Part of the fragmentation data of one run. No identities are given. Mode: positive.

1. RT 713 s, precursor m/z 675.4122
281.200	999
331.208	698
137.123	674
235.167	483
123.150	348
151.133	336
189.136	299
263.193	296
282.203	168
245.186	152
169.138	142
363.231	125
515.303	125
179.155	119
149.155	106
139.138	104
203.185	99
185.179	98
125.128	80
611.358	78
109.141	69
138.126	56
461.296	50
163.165	48
181.170	48
643.383	47
199.191	45
593.348	45

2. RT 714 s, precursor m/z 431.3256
413.314	999
431.324	431
127.107	386
135.181	372
395.306	365
137.123	308
147.176	282
133.166	276
149.191	248
159.172	165
203.222	117
257.256	117
173.183	115
161.187	114
187.193	108
196.157	85
287.223	84
367.314	71
156.138	71
163.201	65
139.137	63
199.191	49
241.228	48
213.202	44

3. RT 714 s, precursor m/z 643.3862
281.200	999
137.123	683
189.137	566
235.167	430
331.209	404
123.150	386
263.193	384
151.133	349
245.186	137
149.155	125
169.137	122
179.155	102
203.185	95
185.180	93
125.128	92
109.141	91
139.138	86
190.140	58
163.166	57
515.303	55
217.161	54
313.200	52
135.145	46
145.162	45
199.191	44
461.298	37
113.134	36
152.137	35

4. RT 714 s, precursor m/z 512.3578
512.355	999
156.137	510
196.155	337
210.168	224
208.153	70
182.144	59
306.208	39
168.133	35
133.166	31
119.156	30
129.137	26
224.180	19
145.161	18
262.187	14
360.248	12

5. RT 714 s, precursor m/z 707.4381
281.200	999
123.150	455
263.193	398
331.209	286
151.133	236
179.155	186
245.186	162
149.155	159
109.141	146
137.123	137
363.230	137
169.137	129
395.255	118
139.138	108
185.179	101
203.185	99
125.128	95
611.358	80
135.145	78
191.152	62
153.148	62
235.167	61
113.134	51
199.191	50
159.172	47
219.177	44
593.346	39
145.162	37

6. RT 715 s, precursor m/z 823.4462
761.443	999
762.447	418
823.441	365
779.454	113

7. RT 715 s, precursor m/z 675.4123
281.200	999
137.123	725
331.209	662
235.167	484
123.150	376
151.133	361
189.137	329
263.193	309
245.186	157
169.138	154
179.155	146
149.155	141
363.231	123
515.304	112
139.138	110
203.185	107
125.128	94
185.180	93
109.141	78
611.359	72
138.126	65
643.382	55
181.171	52
199.191	48
191.151	47
461.296	47
163.166	46
99.126	46

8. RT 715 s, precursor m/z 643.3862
281.200	999
137.123	679
189.137	516
235.168	444
331.209	375
123.150	348
263.193	336
151.134	306
245.186	166
169.138	122
203.185	107
125.129	106
179.155	101
515.304	76
190.141	75
139.138	71
135.144	60
199.191	50
159.173	50
153.148	28

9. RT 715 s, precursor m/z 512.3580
512.355	999
156.137	498
196.156	324
210.168	229
208.153	66
182.144	61
168.133	40
306.208	38
494.346	35
170.148	35
133.166	28
224.180	24
145.162	21
129.136	20
119.157	18
262.189	13
278.216	13
362.264	13

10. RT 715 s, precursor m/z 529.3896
130.116	999
147.136	237
327.247	231
341.261	177
529.388	168
345.256	123
313.233	91
359.269	88
514.372	86
299.219	81
181.208	44
212.148	36
172.127	32
198.229	29
317.226	27
163.202	26

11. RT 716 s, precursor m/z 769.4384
263.193	999
137.123	494
769.435	303
331.209	278
123.150	267
407.218	251
179.156	246
109.141	229
149.155	218
139.138	188
153.112	183
125.165	158
707.434	137
151.133	129
99.126	128
375.195	119
245.187	112
363.232	107
193.166	104
737.408	94
183.113	93
191.152	92
135.145	92
643.383	92
247.165	79
457.251	79
175.162	73
155.127	72

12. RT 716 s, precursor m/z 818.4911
761.442	999
818.486	652
263.193	253
756.486	230
281.200	220
151.134	213
137.123	200
245.186	185
123.150	127
169.138	102
179.155	97
203.185	94
331.209	93
139.138	91
109.141	80
125.165	54
351.234	44
227.179	36

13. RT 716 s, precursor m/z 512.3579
512.355	999
156.137	532
196.156	335
210.167	211
208.153	75
182.144	63
306.208	33
119.157	32
494.347	31
133.166	29
224.179	14
360.248	14

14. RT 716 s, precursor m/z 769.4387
263.193	999
137.123	445
769.434	286
407.218	280
331.209	265
179.155	248
123.150	197
149.155	190
153.112	178
139.138	177
375.194	124
99.126	121
125.165	113
363.233	110
707.432	108
151.133	102
245.187	90
643.383	83
737.409	81
183.112	80
135.145	79
133.167	78
191.152	71
625.371	70
247.165	70
457.250	70
593.345	68
333.223	66

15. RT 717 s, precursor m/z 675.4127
281.201	999
137.123	836
331.209	725
235.167	546
123.150	414
151.133	411
189.137	336
263.194	320
179.155	163
169.137	144
515.305	143
139.138	135
203.185	108
125.128	92
363.230	89
611.357	80
113.134	72
133.166	65
153.148	60
161.186	52
191.153	50
199.191	47
217.198	45
145.161	43
159.171	41

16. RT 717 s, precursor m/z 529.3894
130.116	999
327.246	285
147.136	218
529.388	198
341.260	136
313.234	113
299.220	106
345.257	88
361.325	72
181.207	58
135.181	55
169.101	54

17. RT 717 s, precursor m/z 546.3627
546.360	999
212.147	352
528.350	295
196.156	226
156.137	215
210.167	163
174.141	109
172.126	106
226.159	83
510.342	77
182.145	66
135.181	49
198.136	39
320.221	29

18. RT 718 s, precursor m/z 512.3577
512.356	999
156.137	505
196.156	333
210.168	231
182.144	54
133.166	47
119.157	29

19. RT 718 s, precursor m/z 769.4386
263.193	999
137.123	471
769.433	306
407.216	263
331.210	251
123.150	225
109.141	205
153.112	200
179.155	194
139.138	185
149.155	155
99.126	143
125.165	136
375.194	131
707.435	121
363.231	118
245.186	95
151.133	90
155.127	85
191.152	85
737.407	84
643.382	84
675.408	82
593.347	79
333.225	77
183.112	75
133.166	75
319.210	72

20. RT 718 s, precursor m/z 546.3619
546.359	999
212.146	354
528.350	306
196.156	238
156.137	212
210.168	146
172.127	137
174.141	106
510.340	91
226.160	83
182.145	74
194.141	49
133.166	44
208.153	44
168.133	41
376.240	40
184.122	35
145.161	18

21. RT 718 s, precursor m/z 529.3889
130.116	999
147.136	265
327.246	263
529.385	184
313.233	173
341.260	157
361.326	136
345.254	131
514.369	126
169.102	97
181.134	82
212.147	61
149.192	50

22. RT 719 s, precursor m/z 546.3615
546.359	999
212.147	281
156.137	208
528.350	189
196.156	188
172.127	135
210.168	124
174.142	124
510.341	95
226.160	93
194.140	66
182.145	59
346.234	48
208.153	47
119.157	37
133.166	34
168.133	33
294.210	33
348.249	25
186.136	23
145.161	19

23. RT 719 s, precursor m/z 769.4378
263.193	999
137.123	509
407.216	288
331.208	276
769.433	271
109.141	232
153.112	217
179.155	214
123.150	193
149.155	190
139.138	166
99.126	135
125.164	134
375.194	122
363.230	119
707.433	112
737.407	111
151.134	97
191.151	88
135.144	83
245.185	77
625.372	75
457.250	73
593.347	73
675.406	72
219.176	72
643.383	72
669.359	69

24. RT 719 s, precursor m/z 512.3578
512.356	999
156.137	486
196.156	304
210.168	202
182.144	62
194.142	41

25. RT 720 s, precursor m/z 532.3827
532.381	999
514.370	684
212.146	395
156.137	270
196.156	222
172.126	216
174.141	185
226.159	145
210.168	143
496.362	113
194.141	101
135.181	87
182.143	56
362.264	54
320.219	48
147.176	48
130.116	48
198.136	41
168.132	41
294.210	40
228.173	36
360.247	34
180.128	33
145.162	26

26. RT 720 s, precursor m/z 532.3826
532.381	999
514.372	649
212.147	390
156.137	282
172.126	226
196.156	198
174.142	161
210.167	154
226.159	132
496.361	129
194.141	92
135.181	80
182.143	62
208.152	57
294.209	46
170.148	42
168.132	41
362.262	39
147.176	38
180.128	36
320.221	32
186.137	32
360.249	32
145.161	31
197.160	31
228.175	31
374.261	26
240.172	23

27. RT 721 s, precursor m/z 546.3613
546.359	999
212.147	251
156.137	207
196.156	158
172.127	138
174.142	128
528.350	126
210.168	103
226.159	98
510.341	93
346.234	52
182.144	51
194.141	50
294.209	42
208.153	37
119.158	34
320.223	33
133.166	30
168.133	28
228.174	27
145.161	27
360.247	26
240.172	23
386.259	23
131.151	18
276.201	15
147.177	15

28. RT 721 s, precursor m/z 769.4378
263.193	999
137.123	427
769.433	330
407.217	321
331.209	304
179.155	226
153.112	221
123.150	205
149.155	185
139.138	154
707.435	134
99.126	127
125.165	124
375.194	122
363.232	111
191.153	95
737.406	92
151.133	92
245.186	90
155.127	86
333.224	85
183.113	84
457.252	82
135.145	79
675.409	78
643.386	78
319.211	77
193.167	73

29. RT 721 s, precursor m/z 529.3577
514.371	999
212.146	824
172.126	618
130.117	391
196.156	370
156.137	353
361.325	292
226.159	290
181.134	288
174.141	282
496.363	219
169.101	181
135.181	171
327.247	119
147.135	113
343.317	65

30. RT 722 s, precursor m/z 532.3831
532.381	999
514.372	622
212.146	393
156.137	255
172.126	249
196.156	204
174.141	159
210.168	153
226.159	142
496.362	121
194.141	76
135.181	75
182.144	68
362.263	59
133.166	54
208.153	50
186.139	47
294.209	41
228.176	39
147.176	38
320.220	37
360.250	37
168.133	36
145.162	34
240.172	32
198.135	29
170.148	27
131.151	25

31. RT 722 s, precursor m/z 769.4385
263.193	999
137.123	566
407.217	328
331.209	320
769.433	283
179.156	280
109.141	249
149.155	243
123.150	241
153.112	236
139.138	205
125.165	159
99.126	152
363.231	150
375.194	140
707.433	128
151.134	110
135.145	104
737.408	104
245.187	101
319.212	96
191.152	94
193.167	94
183.113	94
155.126	89
333.224	85
133.166	84
643.383	82

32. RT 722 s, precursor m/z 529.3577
514.373	999
212.147	709
172.127	605
361.325	409
156.137	376
226.159	332
196.156	301
169.102	295
174.142	273
181.134	264
130.116	248
133.167	216
141.116	200
496.364	165
147.177	129
125.092	120
343.316	100
208.153	98
294.208	95
186.138	77
203.223	69
240.173	64

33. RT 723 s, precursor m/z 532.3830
532.381	999
514.372	600
212.147	350
156.137	235
172.126	225
196.156	192
174.141	159
210.168	142
226.159	131
496.363	101
194.141	78
182.144	72
135.181	64
119.157	58
362.263	55
208.153	50
320.221	39
180.129	37
228.174	36
294.209	35
197.161	34
186.138	34
147.176	33
145.162	33
170.148	31
224.145	28
360.248	27
168.133	27

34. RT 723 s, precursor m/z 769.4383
263.193	999
137.123	489
407.217	360
331.209	347
179.155	279
769.433	275
123.150	219
153.112	210
139.138	203
149.155	175
375.194	171
125.165	156
363.232	143
99.126	128
151.133	102
707.434	101
183.112	98
191.151	94
245.187	92
135.144	90
737.409	88
193.167	87
643.383	84
319.211	80
155.127	79
625.372	75
593.348	73
175.161	71

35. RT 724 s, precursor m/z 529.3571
514.372	999
212.147	699
361.325	658
529.355	519
172.127	512
181.134	392
156.137	357
196.155	350
141.116	302
226.159	283
174.142	256
135.181	247
511.345	228
125.092	219
130.116	151
194.140	147
149.191	138
362.329	135
343.316	131
161.188	111
179.118	94
208.153	88
187.195	81
267.149	79
320.224	77
203.223	77
228.175	70

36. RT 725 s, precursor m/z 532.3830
532.380	999
514.371	613
212.146	434
156.137	283
172.126	237
196.156	221
210.168	171
174.141	160
226.159	139
496.362	136
182.145	94
194.141	84
362.263	66
133.166	65
208.153	63
209.159	57
147.176	44
360.248	43
294.209	42
228.173	40
186.138	38
198.135	38
320.222	38
145.161	38
168.133	37
170.149	33
374.263	33
224.180	33

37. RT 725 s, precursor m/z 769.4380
263.192	999
137.123	509
407.216	407
331.208	373
179.155	274
123.150	241
769.432	240
109.141	234
153.112	207
149.155	205
139.138	196
375.194	180
363.231	164
125.164	161
151.133	123
99.126	120
191.151	102
245.186	102
135.145	100
183.112	98
593.345	96
707.432	95
625.371	86
155.127	85
147.176	80
737.407	79
281.200	78
193.167	77

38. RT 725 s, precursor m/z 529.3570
514.371	999
212.147	645
172.126	456
156.137	373
196.155	352
226.159	267
210.168	258
174.141	249
496.362	187
135.181	132
361.324	126
194.140	124
182.144	121
130.116	102
169.102	88
186.138	80
208.152	73
145.162	65
228.175	61
125.092	61
294.208	59
147.176	59
320.222	55
198.134	51
327.245	45
374.263	35

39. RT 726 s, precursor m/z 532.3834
532.380	999
514.370	612
212.146	399
156.137	257
172.126	225
196.155	198
174.141	163
210.167	157
226.158	143
496.361	119
194.140	80
182.144	73
158.151	68
135.180	68
362.262	57
209.159	57
133.166	51
320.220	44
294.208	41
228.174	39
119.157	39
360.247	37
186.138	37
198.134	36
145.161	35
168.132	35
147.176	35
170.147	34

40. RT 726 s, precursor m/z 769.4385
263.192	999
137.123	493
331.208	441
407.216	426
179.155	300
123.150	267
769.432	258
109.141	213
139.137	206
153.111	203
363.230	199
149.154	194
375.193	186
125.164	122
99.126	120
183.112	107
593.346	105
707.431	102
191.152	97
151.133	96
135.144	95
245.185	95
155.127	88
457.249	86
625.373	85
193.166	81
147.176	80
737.406	79

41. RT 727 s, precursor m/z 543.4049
161.146	999
543.402	718
144.126	659
341.260	496
327.246	477
355.274	264
359.269	227
313.232	133
187.117	102
212.147	85
172.127	53
156.138	48

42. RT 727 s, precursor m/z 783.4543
263.192	999
137.123	619
331.208	345
179.155	334
149.154	296
721.450	282
109.141	276
123.150	276
139.138	257
783.446	231
407.215	192
153.111	186
625.373	177
363.231	145
657.399	144
99.125	143
333.224	120
689.421	120
245.185	115
125.164	105
193.166	93
183.112	92
155.127	85
161.149	83
219.174	70
395.254	70
167.159	68
95.133	62

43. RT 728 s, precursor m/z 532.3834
532.380	999
514.370	587
212.146	478
156.137	268
172.126	254
196.155	228
174.141	170
226.159	166
210.167	151
496.362	123
135.181	83
194.140	83
182.144	77
362.263	51
186.137	49
119.157	49
147.176	45
294.209	39
197.159	39
168.133	37
228.173	35
320.221	35
180.129	35
240.171	30
374.261	29
131.151	29
145.161	20
280.195	14

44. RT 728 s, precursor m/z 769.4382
263.192	999
137.123	491
331.208	357
407.216	357
179.155	269
769.433	263
123.150	218
109.141	211
153.112	201
149.154	192
139.138	183
363.230	155
375.193	151
125.164	129
99.126	123
707.432	110
245.186	97
183.112	97
135.144	96
151.133	96
593.347	92
191.151	89
155.126	86
737.406	84
643.382	83
457.249	82
625.371	80
193.167	78

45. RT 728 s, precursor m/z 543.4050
161.146	999
543.401	835
144.126	680
130.116	581
341.260	561
327.245	410
355.274	224
359.269	211
313.232	198
373.282	113
331.240	99
187.118	82
212.145	73
172.126	60
309.239	48

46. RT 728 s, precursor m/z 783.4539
263.192	999
137.123	693
331.208	358
179.156	324
109.141	305
721.448	287
783.447	278
123.150	268
139.137	259
407.216	234
149.154	233
153.111	222
657.395	174
689.422	170
363.231	158
125.165	149
593.345	145
625.371	140
99.125	131
193.167	127
183.112	117
375.195	115
669.361	103
175.161	98
247.165	90
155.126	88
333.222	87
165.143	79

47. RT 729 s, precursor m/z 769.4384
263.193	999
137.123	460
407.216	325
769.433	292
331.208	289
179.155	214
153.112	203
109.141	202
123.150	186
139.138	165
149.155	161
375.193	135
99.126	127
363.231	126
125.164	120
707.432	110
737.406	101
457.250	89
151.133	88
135.144	85
191.151	85
245.185	84
643.383	83
133.166	81
593.346	77
333.223	76
625.373	75
193.167	73

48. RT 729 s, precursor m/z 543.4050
161.146	999
543.401	768
144.126	687
341.260	573
130.116	562
327.246	391
355.274	268
359.269	245
345.255	204
313.232	130
373.284	122
187.118	78
525.391	76
212.145	45
309.238	43
181.206	43

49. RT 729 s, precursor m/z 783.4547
263.192	999
137.123	637
331.209	352
179.155	291
109.141	288
783.449	274
123.150	271
721.448	268
139.137	233
149.154	213
407.216	180
153.112	175
625.371	175
657.397	164
363.231	155
689.423	145
99.125	141
593.344	127
125.165	127
183.113	124
245.185	112
193.166	106
191.151	102
247.165	101
167.160	94
333.223	92
161.150	91
219.175	89

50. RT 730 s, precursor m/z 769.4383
263.192	999
137.123	431
407.216	327
769.433	301
331.208	294
179.155	226
153.112	204
123.150	180
149.154	170
139.137	154
375.193	142
707.433	132
125.165	128
99.126	127
363.231	110
457.249	98
151.133	97
737.407	95
643.384	95
245.185	88
333.224	87
135.144	84
675.408	82
183.112	77
625.373	75
147.176	75
191.152	74
319.210	74

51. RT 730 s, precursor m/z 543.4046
161.147	999
144.126	797
543.401	792
130.116	691
327.247	525
341.260	353
355.274	307
313.233	255
345.255	240
359.269	182
373.283	125
331.242	120
187.118	84
212.147	62
149.191	56
196.154	39
167.198	36
295.225	30

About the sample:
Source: Streptomyces sp.
Material: culture supernatant and cell pellet extract
Medium: R5A
Time: 6 days
Method: positive mode LC-MS/MS
Strain: SCSIO 001680 (strain 63)
Title: Streptomyces sp. SCSIO 001680 associated with nudibranch
Repository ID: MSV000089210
